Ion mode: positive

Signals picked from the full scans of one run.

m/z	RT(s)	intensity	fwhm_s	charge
662.653	961	3.9e1	6	-
595.596	961	3.6e1	8	-
496.474	961	3.3e1	4	-
113.963	961	2.0e1	5	-
576.538	961	5.8e1	5	-
646.619	961	5.0e1	29	-
648.623	961	4.9e1	4	-
621.609	961	4.0e1	5	-
406.334	961	3.9e1	7	-
512.508	961	3.7e1	3	-
609.599	961	3.0e1	4	-
546.487	961	2.7e1	6	-
690.674	961	2.4e1	4	1
680.695	961	2.2e1	8	-
597.609	961	2.1e1	2	-
535.506	961	2.0e1	5	-
570.585	961	2.0e1	7	-
624.627	962	4.4e1	11	-
637.630	962	3.2e1	2	-
617.566	962	3.1e1	5	-
623.628	962	2.8e1	17	-
339.344	962	2.7e1	5	-
341.264	962	1.6e1	5	-
582.590	962	5.7e1	12	-
574.531	962	4.7e1	15	-
658.621	962	4.4e1	8	-
245.880	962	3.2e1	11	-
506.463	962	2.6e1	7	-
663.640	962	1.9e1	4	-
533.373	962	1.5e1	4	-
616.571	963	4.8e1	18	-
674.662	963	3.4e1	5	-
633.597	963	3.0e1	9	-
293.283	963	2.7e1	4	-
528.526	963	2.7e1	7	-
523.495	963	2.3e1	4	-
667.638	963	1.3e1	3	-
567.565	963	3.7e1	13	-
589.558	963	2.8e1	3	-
539.526	963	2.7e1	3	-
413.278	963	2.6e1	7	-
704.708	963	1.9e1	5	-
327.259	963	1.1e1	4	-
146.980	964	4.1e1	9	-
514.530	964	2.1e1	3	-
706.685	964	1.7e1	6	-
638.641	965	4.5e1	3	-
637.643	965	2.9e1	4	-
649.636	965	1.8e1	6	-
165.990	965	1.7e1	9	-
380.323	965	1.4e1	4	-
644.600	965	4.2e1	6	-
551.534	965	3.7e1	11	-
623.634	965	3.2e1	4	-
647.621	965	2.8e1	7	-
583.602	965	2.2e1	5	-
639.657	965	2.1e1	4	-
656.611	966	2.6e1	8	-
531.387	966	1.5e1	4	-
636.638	966	5.0e1	4	-
401.288	966	3.4e1	11	-
534.499	966	3.4e1	6	-
313.234	966	3.0e1	7	-
182.966	967	5.7e1	6	-
522.494	967	4.4e1	3	-
510.492	967	3.9e1	15	-
687.659	967	1.3e1	3	-
540.540	967	4.7e1	4	-
142.990	967	1.9e1	4	-
625.669	967	1.8e1	3	-
536.512	968	5.7e1	10	-
141.956	968	5.6e1	5	-
632.603	968	5.5e1	9	-
593.578	968	4.5e1	30	-
670.619	968	2.9e1	9	-
527.529	968	2.2e1	4	-
479.416	968	2.2e1	6	-
636.632	968	4.6e1	4	-
574.522	968	3.7e1	4	-
595.590	968	3.2e1	7	-
453.778	968	3.0e1	7	-
284.912	968	2.2e1	4	-
528.410	968	1.5e1	6	-
537.523	969	2.6e1	5	-
513.527	969	1.4e1	6	-
624.642	969	3.9e1	3	-
686.643	969	2.4e1	5	-
399.314	969	2.3e1	4	-
663.458	969	1.9e1	4	-
136.019	969	1.7e1	6	-
568.572	970	6.2e1	4	-
648.639	970	4.2e1	3	-
638.651	970	4.2e1	3	-
609.602	970	3.5e1	6	-
563.532	970	2.9e1	5	-
532.479	970	2.6e1	11	-
611.630	970	1.8e1	4	-
575.524	970	1.8e1	5	-
511.497	970	1.7e1	5	-
217.101	970	1.6e1	4	-
610.617	970	4.9e1	6	-
591.573	970	4.2e1	6	-
526.521	970	3.8e1	7	-
642.591	970	3.1e1	4	-
480.447	970	2.2e1	5	-
575.540	970	1.8e1	6	-
600.547	971	3.9e1	10	-
494.460	971	2.7e1	9	-
684.618	971	1.8e1	4	-
559.486	971	1.8e1	6	-
102.128	971	1.7e1	6	-
140.995	971	4.3e1	12	-
579.566	971	4.1e1	5	-
652.654	971	3.3e1	3	-
676.675	971	3.2e1	3	-
182.190	971	3.1e1	6	-
572.506	971	2.7e1	4	-
498.503	971	2.7e1	5	-
384.352	971	1.4e1	4	-
540.546	972	4.6e1	17	-
319.296	972	4.3e1	3	-
560.514	972	4.2e1	12	-
614.562	972	3.6e1	6	-
522.493	972	3.6e1	3	-
631.596	972	2.3e1	6	-
558.504	972	2.3e1	8	-
424.376	972	1.5e1	7	-
524.517	972	4.5e1	8	-
690.683	972	2.7e1	7	-
649.646	972	2.6e1	2	-
617.578	972	2.6e1	8	-
341.263	972	2.1e1	7	-
505.419	972	1.9e1	3	-
681.696	972	1.1e1	6	-
622.631	973	5.2e1	6	-
607.591	973	3.6e1	9	-
523.484	973	2.4e1	4	-
579.558	973	4.2e1	4	-
660.640	973	3.3e1	5	-
609.611	973	3.0e1	4	-
494.467	973	2.9e1	2	-
688.672	973	2.9e1	12	-
273.161	973	1.7e1	7	-
643.609	973	1.7e1	6	-
667.691	973	1.5e1	3	-
624.631	974	4.2e1	5	-
357.262	974	3.0e1	12	-
487.374	974	2.0e1	6	-
113.966	974	1.8e1	10	-
557.442	974	1.5e1	4	-
394.351	974	1.1e1	4	-
630.586	974	4.5e1	15	-
526.529	974	4.3e1	10	-
650.646	974	4.2e1	5	-
574.530	974	4.2e1	22	-
453.788	974	2.9e1	5	-
532.468	974	2.8e1	5	-
508.471	974	2.7e1	8	-
385.287	974	2.3e1	4	-
528.541	974	2.3e1	5	-
170.098	974	1.6e1	5	-
533.357	974	1.1e1	7	-
143.957	975	5.2e1	16	-
401.293	975	2.8e1	5	-
498.495	975	2.4e1	5	-
718.716	975	1.8e1	4	-
715.180	975	1.8e1	5	-
648.637	975	4.2e1	6	-
591.561	975	3.6e1	2	-
676.667	975	2.9e1	4	-
570.593	975	2.2e1	14	-
714.667	975	2.0e1	15	-
273.167	975	1.5e1	5	-
604.573	976	6.1e1	3	1
538.534	976	5.8e1	6	-
141.955	976	5.1e1	5	-
556.570	976	3.1e1	7	-
619.589	976	2.8e1	5	-
631.590	976	2.4e1	6	-
626.545	976	1.8e1	5	-
707.697	976	1.0e1	4	-
644.615	976	4.4e1	6	-
660.632	976	4.0e1	7	-
406.323	976	3.7e1	7	-
548.503	976	3.3e1	7	-
663.466	976	2.3e1	5	-
684.654	976	1.5e1	5	-
140.964	976	1.2e1	5	-
633.150	977	3.7e1	3	-
621.607	977	3.7e1	14	-
651.646	977	2.4e1	14	-
399.304	977	2.4e1	5	-
443.331	977	2.1e1	4	-
690.670	977	2.0e1	5	-
682.625	977	1.6e1	3	-
391.290	977	1.5e1	5	-
588.542	977	4.2e1	14	1
579.564	977	4.2e1	3	-
539.532	977	3.2e1	4	-
577.556	977	2.7e1	6	-
702.680	977	1.9e1	4	-
145.951	977	1.8e1	4	-
335.282	977	1.2e1	6	-
634.626	978	5.6e1	24	-
650.657	978	4.5e1	9	-
569.566	978	3.4e1	7	-
639.647	978	2.5e1	5	-
495.461	978	2.0e1	9	-
515.414	978	1.2e1	4	-
681.716	978	1.1e1	4	-
624.620	978	4.3e1	5	-
522.498	978	3.7e1	10	-
595.592	978	3.6e1	5	-
609.601	978	3.5e1	5	-
546.493	978	2.5e1	6	-
186.981	978	2.5e1	10	-
656.596	978	2.2e1	8	-
601.532	978	2.1e1	7	-
556.451	978	1.7e1	6	-
507.468	978	1.5e1	4	-
927.230	978	1.5e1	7	-
582.596	979	5.5e1	13	1
662.638	979	4.4e1	7	-
182.194	979	3.1e1	3	-
537.522	979	2.3e1	5	-
341.262	979	2.2e1	7	-
514.534	979	1.7e1	6	-
380.327	979	1.6e1	8	-
571.586	979	1.2e1	4	-
634.611	979	5.9e1	6	-
538.525	979	4.6e1	6	-
534.501	979	4.3e1	6	-
103.956	979	3.3e1	17	-
558.485	979	2.2e1	5	-
568.568	980	6.2e1	8	-
592.569	980	5.9e1	5	-
576.546	980	4.9e1	14	-
562.529	980	4.6e1	13	-
520.481	980	3.4e1	16	-
567.573	980	3.2e1	5	-
688.672	980	2.3e1	6	-
615.561	980	1.4e1	4	-
712.687	980	1.3e1	3	-
608.602	980	6.2e1	3	-
141.961	980	5.8e1	22	-
591.553	980	3.9e1	3	-
357.265	980	3.2e1	3	-
544.476	980	1.7e1	5	-
657.612	980	1.6e1	4	-
149.937	980	1.0e1	4	-
622.621	981	6.0e1	8	-
633.607	981	3.4e1	10	-
625.646	981	2.8e1	4	-
649.633	981	2.4e1	7	-
680.454	981	1.8e1	4	-
500.506	981	1.1e1	8	-
604.580	981	5.5e1	5	-
636.649	981	5.3e1	3	-
540.535	981	4.4e1	6	-
583.583	981	3.1e1	5	-
102.127	981	2.8e1	7	-
186.978	981	2.5e1	5	-
598.618	981	2.2e1	6	-
505.444	981	2.0e1	3	-
552.541	982	5.6e1	5	1
568.580	982	5.0e1	5	-
140.996	982	3.2e1	6	-
486.494	982	1.5e1	11	-
534.493	982	4.1e1	9	-
600.542	982	2.7e1	7	-
494.457	982	2.6e1	5	-
553.561	982	2.5e1	5	-
136.023	982	2.0e1	11	-
541.557	982	1.9e1	6	-
675.657	982	1.7e1	6	-
577.382	982	1.7e1	7	-
112.517	982	1.5e1	3	-
673.651	982	1.3e1	5	-
548.515	983	4.3e1	11	-
526.518	983	3.8e1	7	-
639.631	983	2.1e1	5	-
170.093	983	1.3e1	8	-
384.344	983	1.3e1	6	-
438.388	983	1.3e1	4	-
595.599	983	3.2e1	6	-
577.547	983	2.9e1	9	-
537.515	983	2.8e1	5	-
692.695	983	2.3e1	14	-
100.012	983	1.5e1	7	-
715.673	983	1.1e1	5	-
581.583	984	3.8e1	15	-
662.650	984	3.6e1	4	-
549.495	984	2.7e1	12	-
658.619	984	2.5e1	3	-
494.810	984	2.4e1	5	-
385.297	984	2.3e1	3	-
601.547	984	2.0e1	3	-
142.991	984	1.6e1	3	-
616.580	984	4.5e1	6	-
401.285	984	3.5e1	8	-
589.551	984	2.5e1	7	-
535.500	984	1.9e1	6	-
112.515	984	1.5e1	3	-
588.537	985	3.7e1	2	-
313.234	985	3.2e1	6	-
560.510	985	3.0e1	11	-
665.674	985	1.3e1	7	-
538.531	985	4.9e1	8	-
602.562	985	4.4e1	5	-
660.640	985	4.4e1	8	-
406.320	985	3.4e1	4	-
508.476	985	3.2e1	5	-
672.614	985	3.1e1	5	-
453.786	985	2.9e1	4	-
666.657	985	2.8e1	7	-
507.464	985	1.8e1	4	-
645.608	985	1.6e1	5	-
717.706	985	1.2e1	5	-
284.916	985	1.2e1	3	-
596.604	986	4.4e1	9	-
182.188	986	4.1e1	10	-
243.884	986	3.3e1	6	-
591.562	986	2.8e1	7	-
635.618	986	2.8e1	6	-
498.490	986	2.8e1	8	-
688.655	986	2.4e1	3	-
651.646	986	2.1e1	4	-
565.543	986	3.0e1	7	-
548.502	987	4.8e1	7	-
453.776	987	2.1e1	3	-
735.436	987	1.9e1	3	-
706.708	987	1.7e1	5	-
687.655	987	1.5e1	6	-
524.508	987	4.3e1	10	-
588.545	987	3.7e1	4	-
371.278	987	2.8e1	6	-
443.335	987	2.6e1	8	-
489.331	987	1.7e1	5	-
170.099	987	1.6e1	6	-
604.578	988	6.0e1	15	-
582.584	988	5.4e1	6	-
610.611	988	4.3e1	7	-
526.523	988	3.0e1	5	-
556.575	988	2.6e1	5	-
652.653	988	2.1e1	4	-
509.478	988	1.9e1	6	-
664.651	988	2.9e1	6	-
445.318	988	2.8e1	11	-
569.585	988	2.7e1	5	-
136.020	988	1.9e1	8	-
491.415	988	1.5e1	10	-
669.601	988	1.4e1	2	-
617.570	989	3.2e1	7	-
522.487	989	3.2e1	6	-
546.504	989	3.0e1	5	-
618.599	989	5.1e1	6	-
582.596	989	4.7e1	5	-
607.576	989	3.4e1	3	-
544.479	989	1.7e1	9	-
636.636	990	5.0e1	12	-
512.514	990	3.0e1	3	1
567.557	990	2.9e1	5	-
684.625	990	1.8e1	3	-
105.958	990	1.4e1	7	-
564.546	990	5.2e1	14	-
603.558	990	2.8e1	8	-
217.105	990	2.6e1	8	-
453.780	990	2.4e1	5	-
637.624	990	2.3e1	5	-
547.486	990	2.1e1	2	-
415.295	990	2.0e1	9	-
558.485	990	1.9e1	6	-
355.271	990	1.9e1	5	-
573.499	990	1.5e1	5	-
478.426	990	1.4e1	5	-
638.643	991	3.8e1	7	-
661.642	991	2.8e1	6	-
519.460	991	1.8e1	6	-
716.702	991	1.6e1	4	-
327.248	991	1.4e1	10	-
110.015	991	1.3e1	13	-
552.549	991	5.3e1	5	-
338.343	991	5.3e1	16	-
139.985	991	3.6e1	7	-
619.572	991	2.3e1	4	-
171.143	991	1.4e1	4	-
698.650	991	1.2e1	4	-
630.594	992	4.1e1	11	-
605.571	992	3.5e1	5	-
639.216	992	1.8e1	5	-
704.701	992	1.6e1	7	-
543.463	992	1.1e1	4	-
490.440	992	1.0e1	4	-
401.281	992	3.7e1	9	-
102.126	992	2.6e1	5	-
534.498	992	2.5e1	6	-
656.595	992	2.2e1	5	-
693.441	992	2.0e1	4	-
718.707	992	1.2e1	3	-
567.563	993	3.8e1	10	-
